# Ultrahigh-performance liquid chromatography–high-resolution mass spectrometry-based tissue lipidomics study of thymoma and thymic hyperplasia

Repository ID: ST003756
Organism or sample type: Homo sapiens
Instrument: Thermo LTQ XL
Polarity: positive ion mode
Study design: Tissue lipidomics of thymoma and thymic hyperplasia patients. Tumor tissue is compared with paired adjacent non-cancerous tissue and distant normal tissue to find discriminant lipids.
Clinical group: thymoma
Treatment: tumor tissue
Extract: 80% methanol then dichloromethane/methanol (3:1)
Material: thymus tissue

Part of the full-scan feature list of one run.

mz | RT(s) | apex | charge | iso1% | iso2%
808.500 | 377 | 2.5e4 | 1 | 38 | -
828.547 | 377 | 2.4e4 | 1 | 79 | -
201.645 | 377 | 1.9e4 | - | - | -
808.676 | 377 | 1.6e4 | - | - | -
808.548 | 379 | 8.0e4 | 1 | 45 | 16
808.628 | 379 | 4.9e4 | 1 | 58 | -
807.602 | 379 | 4.2e4 | - | - | -
686.555 | 379 | 1.5e4 | - | - | -
806.603 | 380 | 7.4e4 | 1 | 52 | -
806.648 | 380 | 3.3e4 | 1 | 52 | -
806.623 | 380 | 3.2e4 | - | - | -
820.581 | 380 | 3.0e4 | 1 | 60 | -
807.504 | 380 | 1.8e4 | - | - | -
806.503 | 381 | 3.2e4 | 1 | 53 | -
718.581 | 381 | 1.9e4 | - | - | -
198.633 | 381 | 1.6e4 | - | - | -
790.538 | 382 | 9.1e4 | 1 | 41 | 12
576.548 | 382 | 3.8e4 | 1 | 42 | -
786.527 | 382 | 1.1e5 | 1 | 42 | 7
716.557 | 382 | 2.2e4 | 1 | 60 | -
764.542 | 383 | 1.1e5 | 1 | 43 | -
196.750 | 383 | 2.1e4 | - | - | -
691.573 | 383 | 1.6e4 | 1 | 51 | -
832.547 | 385 | 2.2e4 | 1 | 48 | -
1024.675 | 386 | 8.6e4 | 1 | 54 | 22
858.561 | 386 | 2.0e4 | 1 | 58 | -
808.559 | 386 | 2.0e4 | 1 | 58 | -
1041.700 | 386 | 1.8e4 | 1 | 66 | 27
790.558 | 387 | 1.3e5 | 1 | 36 | 10
184.073 | 387 | 5.0e4 | - | - | -
884.612 | 387 | 4.9e4 | 1 | 51 | -
117.138 | 387 | 3.3e4 | - | - | -
1135.704 | 387 | 2.6e4 | 1 | 55 | -
742.572 | 387 | 2.5e4 | 1 | 47 | -
118.086 | 389 | 1.2e5 | - | - | -
555.544 | 389 | 4.3e4 | 1 | 22 | -
818.603 | 389 | 1.6e4 | 1 | 50 | -
113.107 | 389 | 1.6e4 | - | - | -
725.553 | 394 | 8.4e4 | 1 | 41 | 10
773.535 | 394 | 4.5e4 | 1 | 35 | -
904.587 | 394 | 3.7e4 | - | - | -
716.050 | 394 | 3.0e4 | - | - | -
796.580 | 394 | 2.2e4 | - | - | -
816.586 | 394 | 2.0e4 | 1 | 37 | -
704.543 | 395 | 8.5e4 | - | - | -
703.735 | 395 | 3.6e4 | 1 | 41 | -
703.287 | 395 | 1.5e4 | 1 | 71 | 55
703.637 | 396 | 9.8e4 | 1 | 50 | 12
703.442 | 396 | 3.2e4 | 2 | 49 | -
703.297 | 396 | 2.0e4 | 1 | 55 | 45
703.518 | 397 | 1.2e5 | 1 | 45 | 15
703.628 | 397 | 1.2e5 | 1 | 42 | 14
708.555 | 397 | 2.5e4 | - | - | -
715.549 | 397 | 2.3e4 | - | - | -
703.860 | 397 | 1.9e4 | 1 | 51 | -
703.281 | 397 | 1.8e4 | 1 | 56 | 45
1066.828 | 397 | 1.8e4 | 1 | 75 | -
198.628 | 397 | 1.7e4 | - | - | -
904.604 | 397 | 1.7e4 | - | - | -
703.904 | 397 | 1.6e4 | - | - | -
702.574 | 397 | 1.5e4 | 2 | 58 | -
704.606 | 397 | 1.4e5 | - | - | -
703.509 | 397 | 1.0e5 | 1 | 55 | 18
156.241 | 397 | 9.5e4 | - | - | -
156.352 | 397 | 7.5e4 | - | - | -
703.434 | 397 | 5.0e4 | 3 | 82 | -
704.632 | 397 | 5.0e4 | 1 | 24 | -
703.473 | 397 | 4.1e4 | 2 | 43 | -
704.440 | 397 | 2.8e4 | 1 | 45 | -
703.308 | 397 | 2.4e4 | 1 | 67 | 40
705.748 | 397 | 2.2e4 | 1 | 45 | -
703.867 | 397 | 1.8e4 | 1 | 56 | -
704.325 | 397 | 1.5e4 | 3 | 171 | -
703.529 | 398 | 1.2e5 | 1 | 48 | 15
704.543 | 398 | 1.2e5 | 1 | 22 | -
703.651 | 398 | 9.4e4 | 1 | 39 | -
703.487 | 398 | 8.6e4 | 1 | 27 | 13
703.466 | 398 | 6.2e4 | 1 | 30 | 26
703.672 | 398 | 5.6e4 | 1 | 33 | 20
703.443 | 398 | 4.8e4 | 1 | 38 | 26
703.418 | 398 | 3.6e4 | 3 | 81 | -
704.485 | 398 | 3.3e4 | - | - | -
703.883 | 398 | 2.1e4 | 2 | 98 | -
198.631 | 398 | 1.8e4 | - | - | -
703.255 | 398 | 1.7e4 | 1 | 58 | -
705.365 | 398 | 1.7e4 | 1 | 52 | -
703.993 | 398 | 1.6e4 | 3 | 66 | -
703.193 | 398 | 1.5e4 | - | - | -
706.517 | 399 | 3.5e4 | - | - | -
176.021 | 399 | 3.5e4 | - | - | -
703.788 | 399 | 2.9e4 | 3 | 66 | -
706.504 | 399 | 2.1e4 | - | - | -
703.939 | 399 | 1.7e4 | 3 | 69 | -
890.571 | 399 | 1.7e4 | 1 | 65 | -
705.362 | 399 | 1.6e4 | 1 | 54 | -
704.106 | 399 | 1.5e4 | 3 | 120 | -
175.896 | 400 | 5.4e4 | 2 | 15 | -
703.311 | 400 | 2.4e4 | - | - | -
703.802 | 400 | 2.4e4 | 3 | 81 | -
176.146 | 400 | 2.3e4 | - | - | -
704.007 | 400 | 2.1e4 | 2 | 120 | -
685.565 | 400 | 2.0e4 | - | - | -
703.340 | 400 | 2.0e4 | 2 | 94 | -
703.875 | 400 | 1.9e4 | - | - | -
703.318 | 400 | 1.8e4 | - | - | -
703.912 | 400 | 1.8e4 | 2 | 100 | -
703.925 | 400 | 1.7e4 | 3 | 74 | -
703.273 | 400 | 1.6e4 | 1 | 64 | -
704.709 | 400 | 1.6e4 | 2 | 46 | -
703.960 | 400 | 1.6e4 | 3 | 87 | -
704.017 | 400 | 1.6e4 | - | - | -
704.520 | 401 | 4.2e4 | - | - | -
607.612 | 401 | 3.6e4 | 1 | 53 | -
703.779 | 401 | 2.8e4 | - | - | -
703.825 | 401 | 2.6e4 | 1 | 48 | -
703.367 | 401 | 2.2e4 | 3 | 198 | -
703.333 | 401 | 2.0e4 | 2 | 94 | -
705.644 | 401 | 1.9e4 | - | - | -
703.896 | 401 | 1.9e4 | 3 | 70 | -
703.954 | 401 | 1.8e4 | 2 | 130 | -
1067.334 | 401 | 1.8e4 | - | - | -
703.932 | 401 | 1.6e4 | 3 | 77 | -
703.248 | 401 | 1.5e4 | - | - | -
704.598 | 402 | 1.7e5 | - | - | -
706.594 | 402 | 4.9e4 | - | - | -
703.459 | 402 | 4.3e4 | 1 | 51 | -
703.755 | 402 | 2.7e4 | 1 | 41 | -
703.834 | 402 | 2.4e4 | 1 | 52 | -
704.389 | 402 | 2.2e4 | 1 | 62 | -
704.023 | 402 | 1.9e4 | 3 | 80 | -
703.533 | 403 | 1.5e5 | - | - | -
703.358 | 403 | 2.9e4 | 3 | 152 | -
703.809 | 403 | 2.8e4 | - | - | -
703.236 | 403 | 1.8e4 | - | - | -
703.481 | 404 | 6.4e4 | - | - | -
704.665 | 404 | 3.1e4 | - | - | -
707.556 | 404 | 3.0e4 | - | - | -
768.590 | 404 | 2.8e4 | 1 | 55 | -
703.396 | 404 | 2.7e4 | - | - | -
837.606 | 404 | 1.5e4 | - | - | -
185.376 | 405 | 3.5e4 | - | - | -
863.641 | 405 | 1.8e4 | - | - | -
783.461 | 405 | 1.7e4 | 2 | 57 | -
794.551 | 405 | 1.7e4 | - | - | -
185.512 | 405 | 1.7e4 | - | - | -
185.492 | 405 | 1.7e4 | - | - | -
748.526 | 405 | 9.8e4 | 1 | 41 | 14
732.503 | 405 | 1.9e4 | - | - | -
165.129 | 405 | 1.6e4 | - | - | -
755.052 | 405 | 1.5e4 | - | - | -
862.621 | 406 | 1.4e5 | 1 | 49 | 14
784.616 | 406 | 5.2e4 | - | - | -
732.508 | 406 | 2.9e4 | - | - | -
782.945 | 406 | 2.5e4 | 3 | 76 | -
783.779 | 406 | 2.2e4 | - | - | -
783.015 | 406 | 1.6e4 | 3 | 126 | -
732.606 | 406 | 1.6e4 | - | - | -
782.117 | 406 | 1.6e4 | - | - | -
782.295 | 407 | 3.5e4 | - | - | -
782.265 | 407 | 3.4e4 | 2 | 114 | -
782.865 | 407 | 2.6e4 | - | - | -
782.928 | 407 | 2.6e4 | 2 | 110 | -
732.489 | 407 | 1.8e4 | - | - | -
783.215 | 407 | 1.6e4 | - | - | -
782.622 | 408 | 1.7e5 | - | - | -
703.596 | 408 | 1.3e5 | - | - | -
782.444 | 408 | 8.2e4 | 1 | 63 | 15
782.402 | 408 | 5.8e4 | 2 | 51 | -
782.887 | 408 | 4.3e4 | 2 | 65 | -
818.601 | 408 | 3.8e4 | 1 | 52 | -
782.254 | 408 | 3.3e4 | - | - | -
782.241 | 408 | 3.2e4 | - | - | -
782.227 | 408 | 2.8e4 | 1 | 70 | -
782.106 | 408 | 2.4e4 | 1 | 73 | -
783.637 | 409 | 1.4e5 | 1 | 30 | -
804.547 | 409 | 4.3e4 | - | - | -
782.854 | 409 | 3.3e4 | 1 | 73 | -
782.043 | 409 | 2.7e4 | 3 | 151 | -
781.573 | 409 | 2.6e4 | 2 | 67 | -
783.007 | 409 | 2.5e4 | - | - | -
732.613 | 409 | 2.1e4 | - | - | -
783.321 | 409 | 2.1e4 | 2 | 136 | -
783.099 | 409 | 2.0e4 | 3 | 141 | -
782.084 | 409 | 1.8e4 | 1 | 78 | -
788.966 | 409 | 1.8e4 | - | - | -
618.138 | 409 | 1.7e4 | - | - | -
782.017 | 409 | 1.7e4 | - | - | -
195.645 | 410 | 9.5e4 | 2 | 16 | -
783.469 | 410 | 6.0e4 | - | - | -
782.812 | 410 | 4.6e4 | 1 | 63 | 47
782.330 | 410 | 4.3e4 | 2 | 79 | -
782.318 | 410 | 4.2e4 | 2 | 79 | -
195.895 | 410 | 4.2e4 | - | - | -
785.118 | 410 | 3.2e4 | 1 | 49 | -
783.024 | 410 | 2.4e4 | 3 | 92 | -
783.886 | 410 | 2.3e4 | 1 | 73 | -
782.960 | 410 | 2.2e4 | 3 | 84 | -
785.439 | 410 | 2.1e4 | - | - | -
782.914 | 410 | 2.0e4 | 2 | 130 | -
785.027 | 410 | 1.9e4 | - | - | -
